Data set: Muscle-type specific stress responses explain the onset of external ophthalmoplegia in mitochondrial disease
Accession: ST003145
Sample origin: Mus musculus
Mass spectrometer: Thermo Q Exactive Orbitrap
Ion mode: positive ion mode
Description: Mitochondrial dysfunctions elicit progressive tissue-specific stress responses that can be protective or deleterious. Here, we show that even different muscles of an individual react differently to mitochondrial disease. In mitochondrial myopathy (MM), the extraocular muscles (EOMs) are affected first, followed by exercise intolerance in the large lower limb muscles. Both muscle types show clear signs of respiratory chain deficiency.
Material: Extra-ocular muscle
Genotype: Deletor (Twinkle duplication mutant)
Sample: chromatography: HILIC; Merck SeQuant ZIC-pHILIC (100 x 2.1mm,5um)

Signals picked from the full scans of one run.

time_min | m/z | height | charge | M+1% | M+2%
10.70 | 258.110 | 9.1e8 | 1 | 8 | 1
10.70 | 376.051 | 3.4e7 | - | - | -
10.70 | 518.092 | 1.0e7 | 1 | 16 | -
10.70 | 378.046 | 4.6e6 | 1 | 8 | -
10.70 | 126.017 | 4.1e6 | - | - | -
10.70 | 259.107 | 3.1e6 | - | - | -
10.72 | 143.048 | 2.1e7 | 1 | 4 | 6
10.72 | 167.048 | 1.3e7 | 1 | 6 | 6
10.72 | 503.060 | 4.1e6 | 1 | 15 | -
10.74 | 108.011 | 4.9e6 | - | - | -
10.74 | 258.124 | 4.6e6 | - | - | -
10.74 | 184.073 | 3.2e6 | - | - | -
10.76 | 251.036 | 1.1e8 | 1 | 4 | 9
10.76 | 664.115 | 3.2e6 | 1 | 23 | -
10.78 | 126.022 | 5.1e8 | 1 | 2 | 5
10.78 | 501.065 | 2.3e7 | 1 | 12 | -
10.78 | 626.080 | 1.3e7 | 1 | 19 | 24
10.78 | 261.144 | 1.1e7 | 1 | 11 | -
10.78 | 393.077 | 8.0e6 | 1 | 8 | 11
10.78 | 127.021 | 5.0e6 | - | - | -
10.78 | 377.054 | 2.6e6 | - | - | -
10.80 | 643.106 | 3.0e6 | 1 | 24 | -
10.82 | 133.074 | 2.8e7 | - | - | -
10.82 | 389.179 | 3.9e6 | - | - | -
10.82 | 332.561 | 3.2e6 | - | - | -
10.86 | 132.077 | 3.3e9 | 1 | 4 | -
10.86 | 632.135 | 3.0e6 | - | - | -
10.88 | 465.099 | 4.4e6 | - | - | -
10.90 | 308.091 | 3.2e7 | 1 | 11 | 4
10.90 | 215.069 | 1.1e7 | - | - | -
10.90 | 507.120 | 1.0e7 | 1 | 16 | 12
10.90 | 433.105 | 2.7e6 | - | - | -
10.91 | 132.069 | 7.1e6 | - | - | -
10.91 | 257.091 | 3.8e6 | - | - | -
10.93 | 90.055 | 6.7e7 | 1 | 4 | -
10.95 | 132.082 | 4.3e7 | - | - | -
10.95 | 132.070 | 2.2e7 | - | - | -
10.95 | 513.175 | 6.9e6 | 1 | 13 | -
10.95 | 132.064 | 6.2e6 | - | - | -
10.95 | 644.244 | 2.8e6 | - | - | -
10.95 | 439.160 | 2.5e6 | - | - | -
10.97 | 249.156 | 4.8e6 | - | - | -
10.99 | 132.077 | 4.8e9 | 1 | 5 | -
10.99 | 133.074 | 5.5e7 | - | - | -
10.99 | 519.230 | 1.5e7 | 1 | 16 | -
10.99 | 72.055 | 4.1e6 | - | - | -
10.99 | 264.143 | 4.1e6 | - | - | -
11.01 | 263.146 | 2.0e8 | 1 | 9 | 1
11.01 | 650.299 | 4.2e6 | - | - | -
11.01 | 87.079 | 3.4e6 | - | - | -
11.03 | 132.072 | 4.1e7 | - | - | -
11.03 | 525.285 | 1.4e7 | 1 | 22 | -
11.03 | 132.038 | 6.9e6 | - | - | -
11.05 | 132.117 | 9.4e6 | - | - | -
11.05 | 132.035 | 6.7e6 | - | - | -
11.05 | 114.066 | 6.6e6 | - | - | -
11.05 | 361.165 | 3.0e6 | - | - | -
11.05 | 394.215 | 2.7e6 | - | - | -
11.05 | 134.077 | 2.5e6 | - | - | -
11.07 | 132.083 | 2.7e7 | - | - | -
11.07 | 132.084 | 1.6e7 | - | - | -
11.07 | 132.087 | 7.0e6 | - | - | -
11.07 | 72.055 | 4.0e6 | - | - | -
11.09 | 132.086 | 8.7e6 | - | - | -
11.09 | 132.092 | 6.2e6 | - | - | -
11.09 | 132.060 | 4.4e6 | - | - | -
11.11 | 132.081 | 3.5e7 | - | - | -
11.11 | 278.146 | 2.7e6 | - | - | -
11.13 | 147.076 | 1.1e8 | 1 | 6 | -
11.13 | 230.096 | 6.2e6 | - | - | -
11.13 | 84.044 | 3.7e6 | - | - | -
11.15 | 130.050 | 6.6e7 | 1 | 6 | -
11.15 | 148.060 | 5.7e7 | - | - | -
11.15 | 132.072 | 2.5e7 | - | - | -
11.15 | 110.027 | 3.0e6 | - | - | -
11.17 | 133.061 | 4.4e6 | - | - | -
11.20 | 132.089 | 3.0e6 | - | - | -
11.22 | 148.060 | 9.5e7 | 1 | 5 | -
11.22 | 102.055 | 2.8e6 | - | - | -
11.24 | 132.037 | 6.4e6 | - | - | -
11.24 | 132.120 | 2.5e6 | - | - | -
11.26 | 133.080 | 1.5e8 | - | - | -
11.30 | 59.061 | 3.6e6 | - | - | -
11.34 | 184.073 | 5.3e7 | - | - | -
11.38 | 133.080 | 1.0e8 | - | - | -
11.38 | 176.055 | 4.6e6 | - | - | -
11.40 | 132.073 | 2.3e7 | - | - | -
11.40 | 146.092 | 1.1e7 | 1 | 5 | -
11.42 | 104.071 | 9.8e6 | - | - | -
11.42 | 59.061 | 3.9e6 | - | - | -
11.42 | 185.077 | 2.9e6 | - | - | -
11.44 | 227.114 | 5.0e7 | 1 | 9 | -
11.44 | 162.076 | 3.1e6 | - | - | -
11.46 | 216.063 | 1.3e7 | 1 | 6 | -
11.48 | 104.071 | 3.3e7 | - | - | -
11.48 | 134.045 | 2.2e7 | - | - | -
11.48 | 87.044 | 4.3e6 | - | - | -
11.48 | 210.087 | 3.9e6 | 1 | 11 | -
11.49 | 83.060 | 3.3e6 | - | - | -
11.51 | 74.096 | 7.2e6 | - | - | -
11.53 | 132.077 | 1.5e9 | 1 | 2 | -
11.53 | 126.022 | 2.4e7 | - | - | -
11.53 | 258.110 | 7.4e6 | - | - | -
11.53 | 86.060 | 6.0e6 | 1 | 4 | -
11.55 | 104.071 | 4.1e7 | 1 | 4 | 1
11.55 | 134.045 | 2.6e7 | 1 | 5 | -
11.55 | 87.044 | 5.4e6 | 1 | 5 | -
11.57 | 106.050 | 1.4e7 | 1 | 4 | -
11.57 | 560.079 | 1.3e7 | 1 | 17 | 5
11.57 | 60.081 | 3.5e6 | 1 | 7 | -
11.57 | 306.058 | 2.8e6 | 1 | 9 | -
11.61 | 173.021 | 2.8e7 | 1 | 4 | 1
11.61 | 133.080 | 1.7e7 | - | - | -
11.61 | 489.114 | 9.4e6 | 1 | 15 | 3
11.61 | 106.086 | 3.8e6 | - | - | -
11.61 | 98.984 | 3.1e6 | - | - | -
11.65 | 76.039 | 1.2e7 | 1 | 3 | -
11.65 | 276.119 | 2.6e6 | 1 | 13 | -
11.69 | 159.076 | 1.4e7 | - | - | -
11.69 | 106.086 | 1.2e7 | - | - | -
11.71 | 212.095 | 2.9e7 | - | - | -
11.71 | 59.061 | 3.8e6 | 1 | 3 | -
11.71 | 325.043 | 3.7e6 | 1 | 12 | -
11.71 | 60.081 | 3.0e6 | - | - | -
11.75 | 76.039 | 1.6e7 | - | - | -
11.75 | 218.113 | 2.6e6 | 1 | 8 | -
11.77 | 132.077 | 8.7e8 | - | - | -
11.77 | 126.022 | 1.9e7 | - | - | -
11.77 | 162.112 | 1.7e7 | - | - | -
11.77 | 258.110 | 1.4e7 | - | - | -
11.77 | 90.055 | 1.2e7 | - | - | -
11.77 | 74.096 | 1.0e7 | 1 | 4 | -
11.77 | 224.128 | 3.7e6 | - | - | -
11.77 | 134.081 | 3.5e6 | - | - | -
11.80 | 176.103 | 7.2e7 | 1 | 6 | 1
11.80 | 159.076 | 2.5e7 | 1 | 7 | 1
11.82 | 106.086 | 1.9e7 | 1 | 4 | 1
11.86 | 158.154 | 2.1e7 | - | - | -
11.86 | 156.077 | 7.1e6 | - | - | -
11.88 | 360.150 | 5.7e6 | 1 | 14 | 3
11.92 | 241.129 | 4.2e6 | 1 | 11 | -
11.94 | 118.061 | 1.1e7 | 1 | 3 | -
11.94 | 102.128 | 7.1e6 | 1 | 6 | -
11.94 | 88.112 | 4.5e6 | 1 | 7 | -
12.00 | 349.054 | 1.1e8 | 1 | 11 | 2
12.00 | 697.101 | 7.2e6 | 1 | 24 | 6
12.02 | 88.112 | 3.0e6 | - | - | -
12.02 | 59.061 | 2.5e6 | - | - | -
12.04 | 137.046 | 3.9e7 | - | - | -
12.06 | 371.036 | 1.2e7 | 1 | 11 | 2
12.06 | 156.077 | 9.3e6 | - | - | -
12.06 | 146.118 | 7.7e6 | - | - | -
12.12 | 158.154 | 8.6e7 | - | - | -
12.14 | 142.026 | 4.3e6 | 1 | 2 | -
12.16 | 399.144 | 4.1e6 | 1 | 17 | 4
12.17 | 74.096 | 1.3e7 | - | - | -
12.19 | 158.154 | 1.0e8 | 1 | 10 | -
12.19 | 146.118 | 1.5e7 | 1 | 0 | -
12.19 | 114.066 | 3.9e6 | - | - | -
12.19 | 59.061 | 2.6e6 | - | - | -
12.21 | 142.026 | 3.1e6 | - | - | -
12.25 | 156.077 | 1.9e7 | - | - | -
12.35 | 118.086 | 2.1e7 | - | - | -
12.35 | 156.077 | 2.1e7 | 1 | 7 | 1
12.35 | 114.066 | 3.7e6 | - | - | -
12.35 | 83.060 | 3.5e6 | - | - | -
12.35 | 104.071 | 3.4e6 | - | - | -
12.35 | 59.061 | 2.6e6 | - | - | -
12.37 | 522.203 | 3.3e6 | 1 | 20 | 6
12.37 | 178.993 | 2.8e6 | 1 | 4 | -
12.37 | 243.026 | 2.6e6 | - | - | -
12.39 | 233.149 | 4.4e6 | 1 | 10 | 2
12.39 | 132.077 | 4.1e6 | - | - | -
12.41 | 142.948 | 8.6e6 | - | - | -
12.43 | 283.019 | 7.6e6 | 1 | 7 | 2
12.43 | 64.016 | 4.2e6 | - | - | -
12.43 | 261.037 | 3.4e6 | 1 | 7 | 3
12.45 | 74.096 | 9.5e6 | - | - | -
12.47 | 62.982 | 5.6e6 | - | - | -
12.47 | 527.158 | 2.6e6 | 1 | 20 | 6
12.49 | 142.948 | 1.1e7 | - | - | -
12.49 | 114.066 | 2.7e6 | - | - | -
12.53 | 62.982 | 7.4e6 | - | - | -
12.53 | 64.016 | 6.6e6 | - | - | -
12.57 | 142.948 | 1.2e7 | - | - | -
12.57 | 62.982 | 8.7e6 | - | - | -
12.57 | 114.066 | 2.9e6 | - | - | -
12.58 | 164.930 | 1.2e7 | - | - | -
12.60 | 186.912 | 4.8e6 | - | - | -
12.60 | 204.923 | 3.8e6 | - | - | -
12.60 | 226.904 | 3.1e6 | - | - | -
12.60 | 132.077 | 3.0e6 | - | - | -
12.64 | 128.953 | 3.5e7 | - | - | -
12.64 | 168.946 | 6.9e6 | - | - | -
12.70 | 142.948 | 8.7e6 | - | - | -
12.70 | 203.053 | 5.2e6 | 1 | 7 | -
12.72 | 62.982 | 1.2e7 | - | - | -
12.72 | 64.016 | 9.5e6 | - | - | -
12.72 | 74.096 | 9.1e6 | - | - | -
12.74 | 156.077 | 1.1e7 | - | - | -
